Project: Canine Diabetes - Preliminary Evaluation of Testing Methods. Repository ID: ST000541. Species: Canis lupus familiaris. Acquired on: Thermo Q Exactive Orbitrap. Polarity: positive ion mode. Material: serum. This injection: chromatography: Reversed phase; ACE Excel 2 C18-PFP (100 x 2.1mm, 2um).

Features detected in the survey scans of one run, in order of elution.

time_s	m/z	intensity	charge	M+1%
975	81.520	1.5e5	-	-
976	282.278	1.9e5	1	24
976	101.509	1.6e5	-	-
976	91.005	1.4e5	-	-
976	162.907	7.6e4	-	-
977	114.518	9.6e4	-	-
977	165.091	9.6e4	-	-
979	537.394	7.4e4	-	-
980	269.226	7.4e5	1	24
980	286.228	1.6e5	-	-
980	423.250	1.5e5	1	27
980	107.060	7.7e4	-	-
980	96.068	7.4e4	-	-
981	81.045	4.6e5	-	-
981	128.118	4.4e5	-	-
981	123.079	1.8e5	-	-
981	81.520	1.5e5	-	-
981	115.086	1.4e5	-	-
981	467.316	1.1e5	1	32
982	111.055	1.0e5	-	-
983	111.050	3.3e5	-	-
983	121.051	1.3e5	-	-
983	445.334	1.3e5	1	33
984	422.289	9.2e4	-	-
986	81.045	4.0e5	-	-
986	119.025	1.4e5	-	-
986	111.988	1.3e5	-	-
986	86.079	1.2e5	-	-
986	427.244	7.5e4	-	-
986	89.507	3.3e5	-	-
986	92.006	1.1e5	-	-
986	361.166	7.6e4	-	-
987	141.983	2.8e5	-	-
987	432.754	1.8e5	2	63
987	70.991	1.8e5	-	-
987	478.329	9.4e4	-	-
989	100.014	1.5e5	-	-
989	98.961	8.0e4	-	-
989	114.518	8.0e4	-	-
990	111.053	3.2e5	-	-
990	87.092	1.8e5	-	-
990	420.747	1.1e5	-	-
993	419.747	2.3e5	-	-
993	431.747	1.9e5	-	-
993	433.755	1.1e5	-	-
994	81.045	4.0e5	-	-
994	87.055	1.9e5	-	-
995	89.008	3.5e5	-	-
996	149.023	2.5e5	-	-
996	91.008	3.8e5	-	-
996	413.265	1.7e5	1	25
996	432.249	1.1e5	-	-
996	286.643	8.3e4	2	23
997	89.507	3.5e5	-	-
997	285.645	2.3e5	2	30
997	81.520	1.8e5	-	-
997	114.518	8.7e4	-	-
997	110.897	7.5e4	-	-
998	92.006	1.1e5	-	-
999	70.991	1.8e5	-	-
1000	111.051	3.4e5	-	-
1000	223.063	9.0e4	-	-
1001	628.194	8.4e5	1	55
1001	89.008	3.5e5	-	-
1001	633.149	1.2e5	-	-
1001	371.100	1.0e5	-	-
1001	634.149	8.2e4	-	-
1002	835.602	2.6e5	-	-
1002	381.351	1.2e5	-	-
1003	91.008	3.4e5	-	-
1003	92.503	3.1e5	-	-
1003	112.049	1.6e5	-	-
1003	93.503	1.1e5	-	-
1003	731.604	8.3e4	1	52
1005	834.598	5.1e5	-	-
1005	358.367	4.5e5	1	28
1005	81.045	2.6e5	-	-
1005	730.536	1.8e5	1	38
1005	836.610	1.6e5	-	-
1006	228.195	3.8e5	-	-
1006	226.179	1.5e5	-	-
1006	147.983	1.1e5	-	-
1007	74.060	5.3e5	-	-
1007	143.958	2.6e5	-	-
1007	142.991	1.2e5	-	-
1007	102.091	9.9e4	-	-
1007	796.584	7.7e4	-	-
1008	140.995	3.1e5	-	-
1008	762.596	1.1e5	-	-
1009	89.008	3.4e5	-	-
1009	70.991	1.9e5	-	-
1009	131.571	8.7e4	-	-
1010	141.528	1.7e5	-	-
1010	125.082	5.6e5	-	-
1010	123.091	3.3e5	-	-
1010	143.081	2.9e5	-	-
1010	181.014	2.7e5	-	-
1010	111.066	2.0e5	-	-
1010	135.066	1.9e5	-	-
1010	119.060	1.8e5	-	-
1010	94.065	1.6e5	-	-
1010	721.576	1.3e5	-	-
1010	137.107	1.2e5	-	-
1010	72.081	9.1e4	-	-
1010	229.010	9.0e4	-	-
1010	700.598	7.8e4	-	-
1010	152.118	7.8e4	-	-
1011	89.507	3.7e5	-	-
1011	230.139	1.2e5	-	-
1011	206.140	1.2e5	-	-
1011	130.533	9.3e4	-	-
1011	83.041	9.1e4	-	-
1011	190.978	8.5e4	-	-
1011	228.268	7.8e4	-	-
1012	217.979	1.2e5	-	-
1012	330.203	1.1e5	-	-
1012	139.097	9.1e4	-	-
1012	284.331	8.4e4	-	-
1012	840.634	8.2e4	-	-
1013	139.988	7.3e5	-	-
1013	838.630	3.5e5	-	-
1013	89.008	3.2e5	-	-
1013	90.977	2.0e5	-	-
1013	152.046	1.7e5	-	-
1013	420.753	1.7e5	-	-
1013	227.015	1.5e5	-	-
1013	212.118	8.4e4	-	-
1013	289.177	7.5e4	-	-
1013	796.616	7.3e4	-	-
1013	102.066	1.7e5	-	-
1013	177.113	1.2e5	-	-
1013	133.076	1.1e5	-	-
1013	778.534	1.0e5	-	-
1013	130.035	8.3e4	-	-
1014	108.081	1.6e5	-	-
1014	104.107	1.5e5	-	-
1014	111.985	1.3e5	-	-
1014	131.492	1.2e5	-	-
1014	83.039	9.5e4	-	-
1014	114.518	9.2e4	-	-
1015	215.983	1.9e5	-	-
1015	71.060	1.4e5	-	-
1016	134.529	3.8e5	-	-
1016	408.745	2.0e5	2	40
1016	182.022	1.9e5	-	-
1016	699.595	1.5e5	-	-
1016	138.541	1.1e5	-	-
1016	773.585	9.9e4	-	-
1016	114.091	9.5e4	-	-
1017	89.507	3.8e5	-	-
1017	134.032	1.9e5	-	-
1017	325.936	1.1e5	-	-
1017	225.134	8.2e4	-	-
1017	123.049	7.4e4	-	-
1017	81.045	3.0e5	-	-
1017	244.190	1.1e5	-	-
1018	756.552	8.3e5	1	47
1018	188.978	3.5e5	-	-
1018	407.747	3.4e5	-	-
1018	839.634	1.7e5	-	-
1018	187.983	1.5e5	-	-
1018	226.180	1.0e5	-	-
1018	792.588	8.8e4	-	-
1018	74.096	8.6e4	-	-
1018	162.102	8.5e4	-	-
1018	813.683	7.6e4	-	-
1019	780.550	6.8e5	1	52
1019	165.113	4.9e5	1	12
1019	353.218	1.1e5	-	-
1019	98.961	8.7e4	-	-
1019	94.045	8.0e4	-	-
1019	421.255	7.7e4	-	-
1019	140.068	4.0e5	-	-
1019	122.096	2.0e5	-	-
1019	94.040	1.1e5	-	-
1019	147.091	7.7e4	-	-
1019	184.017	7.5e4	-	-
1021	74.060	6.8e5	-	-
1021	97.052	4.5e5	-	-
1021	83.041	1.6e5	-	-
1021	83.080	1.1e5	-	-
1021	102.055	7.6e4	-	-
1022	148.087	9.6e5	-	-
1022	100.039	8.4e5	-	-
1022	123.055	7.8e5	-	-
1022	72.044	5.4e5	-	-
1022	82.048	5.0e5	-	-
1022	152.082	4.6e5	-	-
1022	154.097	3.8e5	-	-
1022	178.085	2.9e5	-	-
1022	181.108	2.5e5	-	-
1022	114.068	2.4e5	-	-
1022	147.066	2.3e5	-	-
1022	80.049	2.3e5	-	-
1022	177.077	1.9e5	-	-
1022	119.081	1.9e5	-	-
1022	175.098	1.8e5	-	-
1022	112.087	1.5e5	-	-
1022	127.086	1.5e5	-	-
1022	141.079	1.2e5	-	-
1022	150.102	1.2e5	-	-
1022	86.060	1.2e5	-	-
1022	123.067	1.2e5	-	-
1022	146.071	1.1e5	-	-
1022	188.093	1.1e5	-	-
1022	76.039	7.7e4	-	-
1022	187.097	7.4e4	-	-
1022	166.097	8.6e5	-	-
1022	97.076	7.6e5	-	-
1022	100.063	7.2e5	-	-
1022	165.089	5.4e5	-	-
1022	108.056	5.0e5	-	-
1022	84.044	3.7e5	-	-
1022	189.113	3.2e5	1	10
1022	200.093	3.1e5	-	-
1022	162.090	3.0e5	-	-
1022	136.050	2.9e5	-	-
1022	191.092	2.1e5	-	-
1022	141.066	1.8e5	-	-
1022	129.065	1.3e5	-	-
1022	72.068	1.2e5	-	-
1022	199.085	9.9e4	-	-
1022	164.081	8.6e4	-	-
1023	151.074	8.9e5	-	-
1023	110.047	7.7e5	-	-
1023	206.116	6.1e5	1	9
1023	138.102	4.0e5	-	-
1023	215.116	3.0e5	-	-
1023	194.116	3.0e5	-	-
1023	109.040	2.1e5	-	-
1023	166.085	2.1e5	-	-
1023	115.050	2.0e5	-	-
1023	150.090	1.8e5	-	-
1023	100.052	1.7e5	-	-
1023	79.042	1.4e5	-	-
1023	161.094	1.2e5	-	-
1023	85.052	8.3e4	-	-
1023	115.075	7.8e4	-	-
1023	164.106	7.6e4	-	-
1023	156.076	7.5e4	-	-
1024	109.063	3.8e5	-	-
1024	159.066	2.4e5	-	-
1024	173.082	1.4e5	-	-
1024	85.076	8.9e4	-	-
1024	195.174	7.9e4	-	-
1024	111.079	8.8e5	-	-
1024	220.119	6.3e5	1	8
1024	229.131	5.4e5	1	14
1024	137.082	5.1e5	-	-
1024	122.047	1.4e5	-	-
1024	248.114	9.0e4	-	-
1024	193.158	8.6e4	-	-
1025	111.055	7.3e5	-	-
1025	243.135	5.4e5	-	-
1025	134.060	9.5e4	-	-
1026	137.094	2.3e5	-	-
1026	82.042	2.0e5	-	-
1026	225.098	1.2e5	-	-
1026	106.040	1.1e5	-	-
1027	177.102	1.9e5	-	-
1027	106.053	1.8e5	-	-
1027	180.089	1.6e5	-	-
1027	109.101	1.2e5	-	-
1027	175.086	1.2e5	-	-
1027	127.111	9.1e4	-	-
1027	168.089	8.8e4	-	-
1027	95.085	8.8e4	-	-
1027	104.037	7.8e4	-	-
1028	190.108	5.7e5	-	-
1028	188.105	5.2e5	-	-
1028	150.079	4.0e5	-	-
1028	122.059	3.6e5	-	-
1028	150.066	3.0e5	-	-
1028	166.061	2.4e5	-	-
1028	148.074	2.3e5	-	-
1028	97.040	2.1e5	-	-
1028	166.108	1.7e5	-	-
1028	81.065	1.2e5	-	-
1028	207.087	9.4e4	-	-
1028	85.065	8.3e4	-	-
1028	176.169	7.7e4	-	-
1028	178.107	7.6e4	-	-
1028	244.138	7.5e4	-	-
1029	125.034	8.7e4	-	-
1029	161.029	8.3e4	-	-
1030	135.035	9.2e4	-	-
1031	149.032	8.0e4	-	-
1032	136.076	2.8e5	-	-
1032	162.079	2.8e5	-	-
1032	175.098	1.1e5	-	-
1041	86.024	1.6e5	-	-
1042	110.071	8.5e5	1	5
1042	92.037	3.7e5	-	-
1042	152.082	2.1e5	-	-
1042	97.040	1.8e5	-	-
1042	135.119	1.2e5	-	-
1042	106.052	8.1e4	-	-
1043	93.045	8.8e5	-	-
1043	71.037	7.4e5	1	5
1043	111.055	4.9e5	-	-
1043	95.056	4.4e5	-	-
1043	84.068	3.8e5	1	5
1043	91.029	2.8e5	1	4
1043	70.029	1.1e5	-	-
1043	86.037	8.8e4	-	-
